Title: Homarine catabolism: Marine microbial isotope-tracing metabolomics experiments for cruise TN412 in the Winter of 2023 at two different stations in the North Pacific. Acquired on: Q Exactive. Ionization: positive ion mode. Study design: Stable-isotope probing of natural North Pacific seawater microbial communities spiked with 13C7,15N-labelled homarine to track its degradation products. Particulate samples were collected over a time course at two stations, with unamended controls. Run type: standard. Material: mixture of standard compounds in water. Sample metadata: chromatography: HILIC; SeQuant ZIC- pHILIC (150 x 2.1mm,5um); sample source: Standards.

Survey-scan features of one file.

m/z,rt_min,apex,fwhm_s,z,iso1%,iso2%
67.055,4.73,7.9e4,168,-,-,-
335.978,4.73,4.8e4,48,-,-,-
105.045,4.73,3.9e4,10,-,-,-
474.201,4.75,3.3e4,15,-,-,-
194.118,4.76,7.4e4,45,-,-,-
138.043,4.76,4.3e4,13,-,-,-
116.071,4.76,4.2e4,49,-,-,-
226.180,4.76,3.9e4,36,-,-,-
315.301,4.76,3.6e4,36,-,-,-
69.045,4.76,2.5e4,7,-,-,-
159.028,4.78,7.5e4,15,-,-,-
313.143,4.81,5.4e4,31,-,-,-
279.159,4.81,4.7e4,21,-,-,-
112.421,4.81,4.6e4,16,-,-,-
365.207,4.81,3.3e4,7,-,-,-
256.166,4.82,5.0e4,39,-,-,-
464.883,4.82,3.6e4,42,-,-,-
75.100,4.84,4.2e4,69,-,-,-
362.023,4.84,4.1e4,48,-,-,-
259.148,4.84,4.0e4,23,-,-,-
282.030,4.84,3.5e4,8,-,-,-
122.097,4.84,3.3e4,22,-,-,-
98.985,4.84,2.9e4,20,-,-,-
100.040,4.84,2.7e4,20,-,-,-
228.232,4.85,4.6e4,64,-,-,-
241.004,4.85,4.1e4,59,-,-,-
137.082,4.85,3.7e4,12,-,-,-
228.123,4.85,3.6e4,8,-,-,-
384.359,4.87,3.1e4,12,-,-,-
88.051,4.87,3.0e4,8,-,-,-
89.080,4.88,2.8e4,15,-,-,-
104.037,4.88,2.5e4,7,-,-,-
354.051,4.90,8.8e4,74,-,-,-
112.051,4.90,4.8e4,15,-,-,-
97.089,4.90,4.6e4,51,-,-,-
112.200,4.90,3.7e4,69,-,-,-
380.191,4.90,3.5e4,15,-,-,-
352.160,4.90,3.3e4,12,-,-,-
257.267,4.91,4.5e4,59,-,-,-
144.928,4.91,3.8e4,28,-,-,-
292.014,4.93,1.1e5,113,-,-,-
234.185,4.93,5.5e4,9,-,-,-
235.162,4.93,4.3e4,14,-,-,-
125.090,4.93,3.0e4,18,-,-,-
360.324,4.94,5.1e4,32,-,-,-
128.082,4.94,4.0e4,23,-,-,-
102.067,4.94,3.4e4,13,-,-,-
366.212,4.94,3.0e4,7,-,-,-
252.929,4.94,2.7e4,8,-,-,-
80.948,4.94,2.7e4,5,-,-,-
172.123,4.96,3.2e4,8,-,-,-
112.421,4.97,4.5e4,9,-,-,-
340.348,4.97,4.5e4,56,-,-,-
257.150,4.97,2.8e4,16,-,-,-
65.027,4.97,2.7e4,10,-,-,-
251.991,4.99,1.8e5,150,-,-,-
171.138,4.99,4.6e4,34,-,-,-
231.239,4.99,3.5e4,14,-,-,-
105.045,5.02,4.2e4,18,-,-,-
268.104,5.02,3.8e4,14,-,-,-
84.045,5.02,3.8e4,9,-,-,-
150.027,5.02,3.2e4,6,-,-,-
137.082,5.02,2.6e4,5,-,-,-
312.041,5.03,6.9e4,54,-,-,-
362.093,5.03,3.9e4,19,-,-,-
88.051,5.03,3.7e4,10,-,-,-
144.102,5.05,8.6e4,27,-,-,-
405.200,5.05,5.2e4,37,-,-,-
199.169,5.05,3.8e4,39,-,-,-
217.089,5.05,3.7e4,15,-,-,-
254.136,5.08,8.0e4,49,-,-,-
130.086,5.08,4.3e4,12,-,-,-
115.076,5.08,3.8e4,39,-,-,-
109.102,5.08,3.8e4,38,-,-,-
112.051,5.10,3.0e4,7,-,-,-
230.140,5.10,2.8e4,8,-,-,-
173.081,5.11,9.2e4,48,-,-,-
131.070,5.11,5.1e4,70,-,-,-
153.139,5.11,3.9e4,63,-,-,-
352.160,5.13,4.3e4,16,-,-,-
338.181,5.13,3.8e4,5,-,-,-
164.136,5.13,3.6e4,22,-,-,-
365.207,5.13,3.6e4,10,-,-,-
130.958,5.13,3.4e4,10,-,-,-
89.108,5.14,4.4e4,26,-,-,-
312.113,5.14,4.1e4,20,-,-,-
131.118,5.16,4.7e4,46,-,-,-
115.095,5.16,4.0e4,9,-,-,-
217.107,5.19,6.2e4,68,-,-,-
165.114,5.22,4.8e4,5,-,-,-
216.096,5.22,4.0e4,13,-,-,-
112.051,5.23,4.2e4,10,-,-,-
318.166,5.26,7.7e4,16,-,-,-
210.059,5.26,5.6e4,24,-,-,-
138.068,5.28,1.1e5,5,-,-,-
135.054,5.28,5.2e4,17,-,-,-
136.179,5.28,4.2e4,8,-,-,-
136.475,5.29,7.4e4,10,-,-,-
349.144,5.29,6.4e4,27,-,-,-
113.110,5.31,2.6e5,223,-,-,-
